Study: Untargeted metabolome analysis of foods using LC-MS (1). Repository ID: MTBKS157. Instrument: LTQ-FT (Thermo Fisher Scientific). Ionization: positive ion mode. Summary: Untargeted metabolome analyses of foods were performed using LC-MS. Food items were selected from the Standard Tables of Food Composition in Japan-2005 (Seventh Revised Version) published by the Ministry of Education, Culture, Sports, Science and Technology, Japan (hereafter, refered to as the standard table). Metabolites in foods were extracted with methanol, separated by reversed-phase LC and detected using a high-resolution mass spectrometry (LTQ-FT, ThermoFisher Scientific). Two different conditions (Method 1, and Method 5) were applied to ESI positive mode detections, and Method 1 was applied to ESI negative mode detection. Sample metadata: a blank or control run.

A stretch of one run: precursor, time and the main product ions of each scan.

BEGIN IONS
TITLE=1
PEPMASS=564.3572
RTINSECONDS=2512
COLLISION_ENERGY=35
459.3490 19
518.8295 11
547.2736 999
END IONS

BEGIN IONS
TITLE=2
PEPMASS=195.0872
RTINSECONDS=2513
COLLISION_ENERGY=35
89.0249 20
107.1475 15
132.9937 47
137.9639 999
139.1131 58
149.0352 13
151.1097 24
153.9318 120
162.8718 35
166.9687 35
173.9940 18
177.0825 75
END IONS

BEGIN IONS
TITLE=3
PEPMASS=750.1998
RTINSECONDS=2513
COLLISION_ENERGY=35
705.5879 272
733.1564 125
741.8047 999
END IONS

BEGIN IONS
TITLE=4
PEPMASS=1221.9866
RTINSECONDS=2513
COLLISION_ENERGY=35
555.1682 106
666.0941 167
754.3562 64
767.3318 67
778.1617 168
878.0469 284
890.1262 259
978.0549 421
979.2203 69
990.0801 510
991.2408 148
1069.8450 84
1090.0103 999
1090.8354 355
END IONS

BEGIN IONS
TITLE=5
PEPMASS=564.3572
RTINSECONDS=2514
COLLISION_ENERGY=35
265.1653 15
353.2897 11
397.0235 34
441.0262 21
519.2389 10
547.3539 999
END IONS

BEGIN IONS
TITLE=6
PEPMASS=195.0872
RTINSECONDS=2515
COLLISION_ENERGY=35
107.0352 10
132.8710 53
137.9230 999
138.8825 39
151.0612 14
152.9901 17
153.9533 67
163.0159 18
177.0252 85
181.2132 17
182.9980 18
END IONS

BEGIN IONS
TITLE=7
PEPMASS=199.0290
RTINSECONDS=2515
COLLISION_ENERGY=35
81.0208 123
82.9741 103
93.0345 53
94.9239 150
97.0787 99
99.9610 84
107.0293 94
110.9364 167
114.0726 139
121.0595 175
134.9175 61
157.8524 999
162.9496 91
181.1011 232
END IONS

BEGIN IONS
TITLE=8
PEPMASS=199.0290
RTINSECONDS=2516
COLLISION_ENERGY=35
82.9784 36
83.9290 69
85.9427 28
91.9082 46
95.1032 45
114.0372 50
135.0841 35
141.1557 100
142.0300 69
157.9519 999
180.9952 261
END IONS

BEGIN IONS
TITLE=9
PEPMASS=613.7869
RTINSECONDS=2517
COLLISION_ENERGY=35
255.2885 430
285.9098 999
595.0259 223
596.2261 456
END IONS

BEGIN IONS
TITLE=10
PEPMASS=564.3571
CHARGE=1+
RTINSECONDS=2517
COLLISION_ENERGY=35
353.0401 53
459.9865 30
501.1631 24
504.7612 19
508.1112 62
517.4603 57
519.1647 32
521.3591 54
536.3973 102
537.5768 88
545.8502 41
547.6542 269
548.3749 999
551.8133 95
END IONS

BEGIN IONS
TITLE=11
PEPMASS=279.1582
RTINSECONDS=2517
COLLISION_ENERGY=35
103.0142 19
148.9958 192
166.8640 123
179.2009 23
204.7732 999
221.2401 30
222.9693 12
232.9396 15
235.0178 23
238.0661 29
239.0252 11
243.1542 20
261.0760 109
261.7346 12
END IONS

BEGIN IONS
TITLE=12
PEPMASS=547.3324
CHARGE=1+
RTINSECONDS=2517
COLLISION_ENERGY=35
177.1808 82
219.0160 375
221.0777 165
371.3477 121
464.9927 325
488.2015 75
493.1611 228
501.2546 402
503.1490 999
528.6564 400
529.3683 82
530.3088 150
END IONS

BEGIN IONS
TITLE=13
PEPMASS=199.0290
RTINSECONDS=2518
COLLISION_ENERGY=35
69.0131 85
83.0658 67
85.8998 44
93.0434 79
94.9426 44
96.0237 52
96.9973 94
106.9596 101
110.8851 101
120.9942 55
124.9771 51
128.9575 53
157.9613 999
181.1197 244
END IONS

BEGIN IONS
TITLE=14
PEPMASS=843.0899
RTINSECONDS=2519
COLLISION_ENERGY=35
633.7946 999
742.6133 415
780.1027 127
796.8710 373
799.2737 400
825.0459 332
826.7502 362
828.7571 875
END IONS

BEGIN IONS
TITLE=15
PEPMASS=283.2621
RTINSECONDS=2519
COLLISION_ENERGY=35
109.0959 60
124.9629 51
134.9786 82
149.0930 119
168.9740 25
185.1591 87
198.7707 46
205.0499 15
207.2130 21
209.1427 33
223.0630 34
233.2191 28
243.1249 56
265.1694 999
END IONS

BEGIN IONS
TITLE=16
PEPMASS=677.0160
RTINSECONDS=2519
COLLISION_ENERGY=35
461.5084 316
596.3953 186
668.2245 999
END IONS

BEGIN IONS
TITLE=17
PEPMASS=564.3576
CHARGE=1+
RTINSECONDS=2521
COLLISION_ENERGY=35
175.0308 29
327.9811 54
354.2455 27
383.1993 29
415.4311 21
442.2847 74
511.0980 21
521.9849 73
530.2256 13
547.2175 64
548.3707 999
551.7355 158
557.5372 208
END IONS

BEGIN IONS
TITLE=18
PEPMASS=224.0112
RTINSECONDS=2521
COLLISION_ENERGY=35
124.0633 51
166.1064 151
180.1602 82
182.9531 999
193.0075 46
196.1506 148
204.0381 111
205.0332 57
207.0342 584
END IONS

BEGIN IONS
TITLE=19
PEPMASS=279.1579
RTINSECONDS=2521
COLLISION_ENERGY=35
100.8587 13
133.0457 17
148.9898 182
166.9525 61
187.2172 14
201.1344 12
204.8436 999
217.1081 14
221.1882 12
238.1381 35
259.1508 11
END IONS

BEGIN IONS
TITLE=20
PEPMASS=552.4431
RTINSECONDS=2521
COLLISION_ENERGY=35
262.9322 249
445.8817 139
506.2304 178
524.8337 289
533.8975 578
535.1055 103
538.0917 999
544.1509 377
END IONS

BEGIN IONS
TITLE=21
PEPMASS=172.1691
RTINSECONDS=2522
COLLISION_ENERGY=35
71.9750 11
86.0683 19
89.0807 26
112.9804 44
125.9996 55
127.9574 22
130.1291 214
130.9642 999
135.9972 35
136.9454 30
151.0403 12
152.0290 70
154.0241 474
155.2003 142
END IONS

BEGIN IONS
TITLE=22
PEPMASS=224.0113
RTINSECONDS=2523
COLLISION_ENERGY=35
179.9186 12
182.8801 999
206.0721 68
207.0652 294
208.2197 42
211.0307 24
END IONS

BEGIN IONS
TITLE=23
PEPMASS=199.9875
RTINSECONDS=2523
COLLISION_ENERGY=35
94.0767 15
101.1112 13
113.8584 20
121.9998 10
138.1346 11
158.8788 999
164.1226 18
179.1984 17
181.9218 36
183.0185 14
END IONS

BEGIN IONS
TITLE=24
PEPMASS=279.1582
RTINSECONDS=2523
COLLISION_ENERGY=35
149.1033 999
155.0827 103
175.0182 105
181.2115 167
195.0729 63
201.0912 83
205.7692 53
218.8809 49
237.0623 87
242.9221 33
251.3177 150
261.2975 66
END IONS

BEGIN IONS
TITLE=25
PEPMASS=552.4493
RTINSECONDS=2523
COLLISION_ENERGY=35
422.1871 623
427.1843 408
448.8666 495
467.2848 391
479.9175 577
493.8415 484
495.5032 537
498.5677 534
514.3287 533
516.7125 682
524.8139 999
533.7175 483
534.6005 605
535.2684 951
END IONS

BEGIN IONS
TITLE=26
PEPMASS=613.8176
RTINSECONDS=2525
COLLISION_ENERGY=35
220.8833 511
358.4113 484
415.3600 155
440.8899 341
443.5386 173
524.1305 999
560.4297 866
578.2811 433
585.8555 768
589.2602 337
595.1138 588
595.7559 429
596.8743 144
604.5573 838
END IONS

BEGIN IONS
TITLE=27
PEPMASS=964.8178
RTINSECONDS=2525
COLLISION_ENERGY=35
354.8884 817
640.0076 999
END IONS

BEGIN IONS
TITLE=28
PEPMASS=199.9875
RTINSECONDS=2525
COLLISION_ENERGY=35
96.0423 12
97.0159 20
98.0611 16
112.0998 21
122.1123 15
135.9476 17
158.8534 999
172.0024 14
181.9634 39
END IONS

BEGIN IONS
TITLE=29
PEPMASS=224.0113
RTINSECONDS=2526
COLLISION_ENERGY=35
70.9996 67
77.0049 24
97.1142 26
182.9713 999
200.7860 64
206.0540 41
207.0841 772
208.0581 54
END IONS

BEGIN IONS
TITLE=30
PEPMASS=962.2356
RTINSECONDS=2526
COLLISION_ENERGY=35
417.6816 263
457.5833 96
828.3660 999
END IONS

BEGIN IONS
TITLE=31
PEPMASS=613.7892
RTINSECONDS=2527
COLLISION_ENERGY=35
286.8041 569
451.2287 999
578.1985 327
593.2714 573
END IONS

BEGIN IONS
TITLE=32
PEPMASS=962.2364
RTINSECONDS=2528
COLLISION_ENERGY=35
848.3007 452
880.1718 999
893.6250 184
908.6699 527
914.9644 275
944.3128 563
END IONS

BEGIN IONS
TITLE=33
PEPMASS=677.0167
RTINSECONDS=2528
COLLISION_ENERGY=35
389.6565 398
583.0114 154
668.1994 999
END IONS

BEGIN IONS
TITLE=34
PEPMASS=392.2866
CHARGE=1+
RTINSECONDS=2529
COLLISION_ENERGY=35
120.8870 132
148.9572 999
149.9674 725
167.9419 116
261.0084 80
279.0316 396
279.9673 511
311.2402 88
329.3622 132
346.1441 100
350.9578 145
357.0996 259
369.8120 183
374.1137 185
END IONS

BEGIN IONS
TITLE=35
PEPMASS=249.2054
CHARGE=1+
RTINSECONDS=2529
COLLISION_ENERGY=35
117.0008 125
122.9574 34
133.0462 54
144.8854 36
164.9306 23
172.8829 999
174.8106 37
192.9996 13
208.7546 22
213.0634 25
217.7946 22
END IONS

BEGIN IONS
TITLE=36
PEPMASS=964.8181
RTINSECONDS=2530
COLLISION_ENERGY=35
730.5414 377
907.6010 588
909.8416 999
END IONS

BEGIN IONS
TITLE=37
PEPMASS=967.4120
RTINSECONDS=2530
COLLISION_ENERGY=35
399.8514 247
923.7990 758
948.8795 999
END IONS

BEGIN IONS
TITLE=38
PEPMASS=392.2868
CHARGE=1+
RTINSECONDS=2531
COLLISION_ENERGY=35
111.9402 107
149.1581 858
150.0776 999
166.9492 723
167.9892 407
173.0354 43
197.1018 155
260.8684 280
279.2292 59
280.1505 124
321.1508 49
346.2274 214
373.9307 54
375.3547 220
END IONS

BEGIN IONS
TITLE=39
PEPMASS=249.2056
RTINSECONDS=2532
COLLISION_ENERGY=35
94.9518 29
115.0314 207
117.0329 29
151.0259 67
156.8311 23
171.0275 20
172.8456 999
189.0194 77
203.0575 85
230.9936 108
END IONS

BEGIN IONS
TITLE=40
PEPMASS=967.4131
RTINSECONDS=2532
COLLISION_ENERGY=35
442.9471 957
521.7958 802
604.4115 528
761.1884 262
907.6754 999
930.9460 197
END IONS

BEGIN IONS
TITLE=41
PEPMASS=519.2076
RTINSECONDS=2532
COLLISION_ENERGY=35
214.9036 459
266.0947 999
END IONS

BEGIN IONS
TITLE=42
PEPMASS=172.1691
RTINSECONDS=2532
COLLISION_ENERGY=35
72.0101 64
75.0167 19
89.0496 69
89.9800 30
113.1129 12
125.1356 53
125.8332 31
130.9252 999
144.0841 55
153.9763 714
155.1107 116
163.0565 64
END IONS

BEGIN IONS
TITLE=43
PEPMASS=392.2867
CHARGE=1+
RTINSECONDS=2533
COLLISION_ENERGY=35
149.0048 999
150.0134 273
167.0409 55
167.8639 249
215.8348 82
261.1843 927
278.8430 441
279.8987 881
311.1718 250
328.8513 213
338.8641 158
346.2483 48
356.8044 162
374.0935 165
END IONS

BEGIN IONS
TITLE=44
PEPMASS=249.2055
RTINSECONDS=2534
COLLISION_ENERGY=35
97.0178 16
114.9205 277
116.9913 39
134.9830 24
173.0634 999
174.7964 99
191.1316 16
193.1821 36
203.1437 34
207.8659 39
213.2501 21
221.1382 21
225.9115 31
231.1023 78
END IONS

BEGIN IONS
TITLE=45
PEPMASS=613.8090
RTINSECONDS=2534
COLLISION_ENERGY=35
305.2625 458
379.1412 397
423.6647 353
564.8553 763
572.6667 191
577.3102 358
595.0616 999
596.2829 455
END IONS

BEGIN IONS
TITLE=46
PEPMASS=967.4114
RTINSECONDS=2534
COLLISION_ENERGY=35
948.6624 953
949.9178 999
END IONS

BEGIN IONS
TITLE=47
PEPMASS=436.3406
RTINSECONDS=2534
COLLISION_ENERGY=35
186.8708 82
196.9481 29
213.1849 51
292.8895 86
303.0839 60
391.1407 999
395.1538 277
418.9718 639
END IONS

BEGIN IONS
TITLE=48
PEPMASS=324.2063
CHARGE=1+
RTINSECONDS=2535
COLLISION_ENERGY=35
212.0469 19
268.1335 999
END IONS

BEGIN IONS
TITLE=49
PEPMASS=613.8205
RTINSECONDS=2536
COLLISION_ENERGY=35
423.6918 409
427.4477 295
472.3869 547
497.0886 352
535.7266 520
540.1896 148
552.0810 918
554.1184 374
561.8612 409
570.3240 175
572.1943 624
578.0367 999
591.9706 243
595.1931 419
END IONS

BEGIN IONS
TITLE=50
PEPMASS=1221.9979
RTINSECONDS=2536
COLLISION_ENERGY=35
555.0502 50
646.0636 96
778.2747 251
779.2200 111
865.9486 99
878.0673 198
879.0361 77
890.1986 362
977.6232 216
978.2942 500
986.1429 60
990.1232 386
991.3322 176
1090.1238 999
END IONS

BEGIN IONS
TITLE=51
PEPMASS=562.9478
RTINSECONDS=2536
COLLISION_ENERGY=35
239.7593 71
374.0651 189
429.7014 179
475.9389 135
494.8115 333
505.2494 166
520.9689 192
527.3134 236
545.1402 999
END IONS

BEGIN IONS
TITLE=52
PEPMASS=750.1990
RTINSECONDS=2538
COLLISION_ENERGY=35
685.7334 755
722.7637 999
725.5507 653
728.3533 266
END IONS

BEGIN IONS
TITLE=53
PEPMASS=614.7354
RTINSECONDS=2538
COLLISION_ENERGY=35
224.0120 999
322.7971 130
343.1409 605
518.9677 532
558.1766 303
573.0638 371
596.0654 834
END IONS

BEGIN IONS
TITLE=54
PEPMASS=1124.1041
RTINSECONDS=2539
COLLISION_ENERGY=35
350.2280 850
851.5333 604
894.1241 440
967.6477 999
993.4863 504
END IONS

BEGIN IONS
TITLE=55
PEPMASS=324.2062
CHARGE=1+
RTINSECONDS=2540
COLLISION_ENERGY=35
212.0990 14
268.1959 999
END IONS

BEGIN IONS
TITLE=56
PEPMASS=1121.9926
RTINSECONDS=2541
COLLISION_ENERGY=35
565.8193 49
614.0253 40
682.8650 37
759.2532 41
767.5329 61
778.0852 213
878.0405 241
890.0660 162
890.9810 103
970.0635 82
990.0547 999
991.2725 122
1008.0436 61
1075.8751 42
END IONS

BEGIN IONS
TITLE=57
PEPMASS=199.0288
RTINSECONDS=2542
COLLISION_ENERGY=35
68.8962 66
81.0948 55
82.9043 112
88.0227 50
96.8766 113
100.0073 66
120.9539 76
122.1351 40
125.1030 46
128.0679 68
137.0749 34
157.9759 999
163.0918 79
181.1682 215
END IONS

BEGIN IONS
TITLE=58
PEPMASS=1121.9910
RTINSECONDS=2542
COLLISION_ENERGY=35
344.1506 32
454.1194 74
646.3159 78
664.0677 40
778.2808 167
779.2167 51
878.2649 375
889.9652 135
891.1042 183
893.2957 58
970.0366 90
990.1123 999
990.8459 117
END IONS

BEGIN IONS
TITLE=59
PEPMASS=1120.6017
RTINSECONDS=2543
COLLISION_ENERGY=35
544.6874 65
752.7358 95
756.6409 28
858.0294 132
990.0328 999
1062.2151 43
END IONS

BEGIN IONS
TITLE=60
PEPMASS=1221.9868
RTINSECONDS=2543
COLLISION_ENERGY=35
665.9675 238
667.5406 387
767.1268 168
870.1047 129
877.3188 199
879.1646 999
978.2147 455
990.1942 486
1009.1310 536
1089.9448 653
END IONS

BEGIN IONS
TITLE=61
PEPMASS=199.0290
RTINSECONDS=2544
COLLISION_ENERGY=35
67.0135 52
68.9695 47
71.9834 50
78.9196 70
82.9690 66
96.9983 110
107.0930 79
110.9956 97
121.1645 59
126.9985 42
135.1541 47
157.9149 999
163.0437 56
181.1440 176
END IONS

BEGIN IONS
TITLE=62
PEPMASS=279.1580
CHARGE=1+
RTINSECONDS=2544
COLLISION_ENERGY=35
75.9938 518
91.1032 334
136.9683 314
148.9388 999
167.0753 314
173.1049 812
END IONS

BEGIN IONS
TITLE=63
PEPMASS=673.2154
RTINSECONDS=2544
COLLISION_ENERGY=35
240.0060 207
599.3600 380
628.8701 327
629.9861 605
636.8950 347
637.6503 230
655.5758 999
END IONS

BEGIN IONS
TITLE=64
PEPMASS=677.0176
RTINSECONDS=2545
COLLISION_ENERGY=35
297.8929 660
655.0510 455
658.8586 999
END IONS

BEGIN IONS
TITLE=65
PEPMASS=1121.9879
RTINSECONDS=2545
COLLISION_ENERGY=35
655.1859 61
779.3942 34
791.2772 62
878.1967 83
879.1306 59
890.0779 39
990.0288 999
990.9537 101
991.6018 26
1121.9863 40
END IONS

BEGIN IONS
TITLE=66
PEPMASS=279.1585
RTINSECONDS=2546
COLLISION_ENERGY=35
107.0522 21
139.1673 19
145.0532 28
148.9232 195
167.0145 216
189.8822 90
192.9576 17
202.0924 37
204.8902 999
219.1920 36
238.0806 13
251.2774 27
261.1480 203
261.9274 27
END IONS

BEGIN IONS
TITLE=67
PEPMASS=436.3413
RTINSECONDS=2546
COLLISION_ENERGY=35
142.9871 32
148.9951 25
249.1143 102
271.2354 24
279.2236 43
321.1304 32
331.0944 52
349.1725 32
375.2805 54
390.8955 999
395.1790 69
413.2646 39
417.7879 30
427.4465 60
END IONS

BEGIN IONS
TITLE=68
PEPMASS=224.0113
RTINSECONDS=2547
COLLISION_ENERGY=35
129.9273 12
153.1518 22
165.0244 10
179.9321 31
182.0044 12
182.9513 999
192.9202 20
196.2251 42
201.9773 31
207.0650 347
208.0501 17
END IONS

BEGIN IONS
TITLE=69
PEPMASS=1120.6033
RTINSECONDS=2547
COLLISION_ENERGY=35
295.6916 590
630.8395 348
1035.7654 999
END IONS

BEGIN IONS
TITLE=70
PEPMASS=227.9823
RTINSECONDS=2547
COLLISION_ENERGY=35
94.9463 17
109.1266 29
139.0058 16
169.0558 32
186.9373 999
192.0172 61
192.9660 19
209.1835 64
210.1358 123
END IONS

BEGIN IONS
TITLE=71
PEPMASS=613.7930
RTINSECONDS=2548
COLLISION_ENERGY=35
229.2857 55
268.9501 250
468.4200 166
512.1036 75
527.3010 315
572.0662 104
584.4776 208
586.5314 215
595.4861 55
596.7016 999
600.4611 205
606.2770 70
END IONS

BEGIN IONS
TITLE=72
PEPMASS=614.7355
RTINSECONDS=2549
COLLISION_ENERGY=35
473.1971 181
485.3801 817
536.8734 207
542.7312 999
550.3611 156
578.5896 169
594.9789 378
596.2276 208
597.3015 290
598.1121 260
END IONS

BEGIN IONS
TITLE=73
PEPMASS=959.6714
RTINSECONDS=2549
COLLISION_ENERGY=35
751.7879 363
772.9005 97
895.6522 335
920.9657 381
931.3641 628
940.8864 999
END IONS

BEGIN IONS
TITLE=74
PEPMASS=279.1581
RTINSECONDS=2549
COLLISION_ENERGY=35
148.9890 299
163.2080 66
167.0372 179
174.9688 10
189.2145 35
202.8466 14
204.9023 999
218.9922 39
222.8815 22
237.0366 106
237.9794 23
243.1502 16
261.1935 73
270.1635 15
END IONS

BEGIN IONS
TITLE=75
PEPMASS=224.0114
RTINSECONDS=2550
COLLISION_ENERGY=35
102.1163 14
167.0753 30
175.0526 40
180.1916 68
182.8747 999
193.2287 21
195.1506 27
207.2010 309
208.0297 34
END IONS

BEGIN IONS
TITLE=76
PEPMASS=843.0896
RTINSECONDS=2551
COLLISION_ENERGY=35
418.7339 122
773.0035 123
824.7691 999
825.6384 359
828.5335 447
END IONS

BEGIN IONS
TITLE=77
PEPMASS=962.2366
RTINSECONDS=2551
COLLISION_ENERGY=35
926.0562 999
END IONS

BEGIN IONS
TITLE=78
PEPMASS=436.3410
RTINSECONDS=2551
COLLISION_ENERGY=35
185.1871 38
237.1749 31
242.9630 15
261.1666 27
278.8836 40
311.1874 39
328.8369 72
391.0217 999
392.9482 34
404.9530 132
417.9667 174
419.3377 130
421.4716 115
426.8642 138
END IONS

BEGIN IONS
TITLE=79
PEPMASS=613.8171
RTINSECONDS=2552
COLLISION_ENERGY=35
439.0496 290
468.0605 290
482.9965 436
486.0408 402
501.6940 236
531.9576 401
551.9300 270
569.0111 228
578.8509 180
583.2431 429
590.0204 482
595.0030 999
596.0513 285
604.4328 259
END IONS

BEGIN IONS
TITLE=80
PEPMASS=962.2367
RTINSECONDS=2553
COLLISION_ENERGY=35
856.8027 160
888.7115 999
934.7319 265
END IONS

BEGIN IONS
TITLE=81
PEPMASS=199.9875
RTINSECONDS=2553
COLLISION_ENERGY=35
68.9127 12
70.0415 15
83.9310 13
98.0927 12
107.9695 12
110.9846 30
118.1359 18
120.9335 11
125.0415 19
157.0442 26
157.9975 31
158.9344 999
181.9972 25
183.1720 17
END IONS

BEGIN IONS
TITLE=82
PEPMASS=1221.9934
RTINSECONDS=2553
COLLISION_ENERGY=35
645.9845 126
665.5430 290
766.3889 371
866.9358 241
990.0637 999
1011.6964 126
1090.3243 683
1190.2058 200
END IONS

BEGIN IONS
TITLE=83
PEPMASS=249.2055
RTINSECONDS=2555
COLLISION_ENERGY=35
114.9011 235
116.9089 127
133.0144 60
134.9061 15
173.0062 999
175.0015 92
191.1276 41
203.1665 27
204.8522 18
230.9170 145
231.8959 19
END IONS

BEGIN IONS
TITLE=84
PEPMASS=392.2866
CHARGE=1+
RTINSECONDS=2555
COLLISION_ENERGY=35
148.9818 999
149.9626 856
199.1124 337
260.8537 96
278.8473 534
280.3323 503
323.0126 362
346.1536 144
376.4023 237
END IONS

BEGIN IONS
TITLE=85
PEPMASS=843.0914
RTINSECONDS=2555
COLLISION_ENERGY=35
249.8315 151
437.0756 460
717.7830 472
750.9055 440
775.0231 541
778.6905 757
817.4462 636
819.2769 399
821.3145 526
825.1232 999
END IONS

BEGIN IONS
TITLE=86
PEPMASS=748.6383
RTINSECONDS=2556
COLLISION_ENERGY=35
306.0516 320
400.4911 999
402.4600 459
562.0404 382
730.8873 546
748.6406 741
END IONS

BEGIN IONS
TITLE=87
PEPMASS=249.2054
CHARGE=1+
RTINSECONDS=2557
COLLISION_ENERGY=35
114.9104 294
116.9008 30
173.0566 999
175.1846 71
203.0410 28
208.9492 100
212.9730 34
230.9332 98
END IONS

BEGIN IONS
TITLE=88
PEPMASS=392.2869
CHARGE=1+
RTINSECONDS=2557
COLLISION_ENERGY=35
149.0372 999
149.9398 212
166.9455 527
168.0774 53
191.0858 51
260.7547 176
279.8984 647
302.1357 59
311.1682 227
329.3791 76
351.1909 83
374.2786 110
375.2185 283
383.1083 44
END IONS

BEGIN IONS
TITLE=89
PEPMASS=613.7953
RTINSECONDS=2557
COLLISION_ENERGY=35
260.9644 115
393.7055 447
483.0677 999
486.8940 451
499.3370 307
517.8971 421
532.9174 325
567.9992 234
573.1378 140
576.8669 230
584.1580 930
END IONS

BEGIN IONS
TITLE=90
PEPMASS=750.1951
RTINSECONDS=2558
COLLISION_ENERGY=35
723.0945 999
END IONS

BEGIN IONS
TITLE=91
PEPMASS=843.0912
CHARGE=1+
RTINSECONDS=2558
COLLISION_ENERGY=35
594.4716 876
631.3041 999
END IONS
